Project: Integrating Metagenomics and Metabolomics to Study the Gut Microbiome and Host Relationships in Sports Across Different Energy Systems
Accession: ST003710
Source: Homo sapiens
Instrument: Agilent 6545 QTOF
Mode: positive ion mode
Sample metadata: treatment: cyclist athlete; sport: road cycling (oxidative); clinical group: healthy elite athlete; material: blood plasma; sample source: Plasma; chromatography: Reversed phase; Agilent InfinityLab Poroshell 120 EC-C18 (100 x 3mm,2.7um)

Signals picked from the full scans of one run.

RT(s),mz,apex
569,1008.058,1.9e3
569,1016.186,1.8e3
569,1015.472,1.8e3
569,1072.871,1.7e3
569,1088.497,1.6e3
569,1008.356,1.5e3
569,1090.948,1.3e3
570,1071.056,3.6e3
570,1071.370,2.8e3
570,1072.940,1.5e3
570,1009.699,1.4e3
570,1007.996,1.4e3
571,1071.185,4.4e3
571,1071.558,2.0e3
571,1070.936,1.8e3
571,1008.178,1.8e3
571,1009.642,1.4e3
571,1009.993,1.4e3
572,214.254,3.2e3
572,394.296,2.5e3
572,1071.678,1.6e3
572,959.545,1.5e3
572,1081.562,1.3e3
573,1072.627,1.4e3
574,1072.998,1.9e3
575,316.285,4.8e3
575,415.323,2.3e3
575,277.253,2.3e3
576,121.062,1.7e3
576,959.437,1.7e3
577,272.260,2.0e3
578,358.295,7.8e3
579,105.033,4.9e3
579,270.280,2.3e3
579,295.227,1.4e3
580,368.280,8.3e3
581,1087.433,2.3e3
581,1015.643,1.7e3
582,582.247,8.5e3
582,581.240,2.6e3
582,1087.244,1.3e3
584,228.269,3.9e3
584,414.322,3.2e3
584,1087.074,2.0e3
584,158.154,1.3e3
588,449.252,2.1e3
588,255.211,1.4e3
588,1079.141,1.4e3
589,311.222,3.3e3
590,392.281,1.9e3
591,585.270,3.4e3
591,257.115,2.6e3
591,1087.140,2.4e3
591,235.132,2.2e3
591,109.101,1.8e3
591,128.950,1.8e3
592,329.317,2.0e3
592,1079.305,1.3e3
593,313.219,2.6e3
593,330.247,2.0e3
593,1087.308,1.4e3
593,258.279,1.3e3
594,355.071,1.4e3
596,268.264,9.0e3
596,394.296,4.0e3
596,194.118,4.0e3
596,277.254,1.8e3
596,492.310,1.4e3
597,184.074,2.7e3
597,112.099,1.3e3
598,846.442,8.3e3
598,104.062,5.8e3
598,851.398,5.6e3
598,129.054,5.6e3
598,103.054,5.6e3
598,77.039,5.2e3
598,133.065,4.8e3
598,105.070,4.8e3
598,460.269,4.7e3
598,147.065,4.5e3
598,295.117,4.3e3
598,446.253,4.1e3
598,397.202,3.8e3
598,117.070,3.8e3
598,111.044,3.5e3
598,91.054,3.4e3
598,263.128,2.4e3
598,115.054,1.8e3
598,1087.194,1.5e3
598,217.122,1.3e3
599,302.307,1.9e3
599,207.138,1.4e3
599,133.101,1.3e3
599,159.117,1.3e3
600,177.127,9.2e3
600,205.122,8.4e3
600,273.110,2.6e3
600,206.126,2.4e3
601,195.065,1.3e3
602,149.060,3.9e3
603,167.071,9.2e3
603,121.029,7.6e3
603,95.049,3.0e3
603,243.139,2.5e3
604,106.087,6.2e3
604,310.236,3.4e3
604,201.127,1.9e3
604,1079.192,1.6e3
605,265.181,1.3e3
606,344.280,5.5e3
606,362.246,5.0e3
606,117.935,1.3e3
608,440.337,3.5e3
609,461.290,3.3e3
611,518.325,9.0e3
612,584.263,8.6e3
612,101.060,2.6e3
612,583.256,1.6e3
613,490.292,5.2e3
613,184.074,5.0e3
613,104.107,4.4e3
613,453.167,3.1e3
613,111.044,1.4e3
614,437.195,8.0e3
614,119.086,7.8e3
614,228.269,1.8e3
614,606.260,1.7e3
614,510.275,1.4e3
615,106.086,7.3e3
615,429.300,2.5e3
615,360.348,2.2e3
615,360.329,1.5e3
616,542.324,6.7e3
617,272.296,5.5e3
619,512.336,4.3e3
619,235.206,2.0e3
619,165.070,1.3e3
620,433.241,4.4e3
620,201.047,3.0e3
620,476.277,3.0e3
623,184.074,7.0e3
623,382.272,4.0e3
623,416.338,3.0e3
623,540.306,1.9e3
623,500.277,1.8e3
623,106.942,1.5e3
623,617.241,1.3e3
624,486.379,2.1e3
624,284.295,1.7e3
624,122.054,1.4e3
625,315.196,1.7e3
627,317.358,7.4e3
628,77.039,3.7e3
628,298.311,3.4e3
628,105.044,2.0e3
628,360.329,1.4e3
629,415.212,2.2e3
629,437.195,1.5e3
630,300.290,2.6e3
630,255.138,2.5e3
630,314.306,1.7e3
631,258.280,8.3e3
631,360.348,5.4e3
631,490.354,2.0e3
631,229.086,1.8e3
632,272.296,6.0e3
632,151.038,2.4e3
632,85.944,2.0e3
632,140.068,1.3e3
633,256.300,9.0e3
633,332.318,2.5e3
633,337.274,1.5e3
634,305.117,6.4e3
634,452.278,3.7e3
635,212.238,7.7e3
635,344.281,1.6e3
635,107.086,1.3e3
636,422.327,9.1e3
636,566.324,1.6e3
637,466.353,3.3e3
637,324.218,1.3e3
637,1079.314,1.3e3
638,104.107,1.0e4
638,184.074,8.0e3
638,532.281,4.3e3
638,536.294,4.1e3
638,593.242,3.8e3
638,661.228,2.9e3
638,583.214,2.8e3
638,651.200,2.4e3
638,583.254,2.3e3
638,641.171,2.3e3
638,128.951,1.8e3
638,604.282,1.8e3
638,548.244,1.7e3
638,476.315,1.4e3
638,446.326,1.4e3
638,125.000,1.4e3
639,299.140,9.4e3
639,584.263,5.5e3
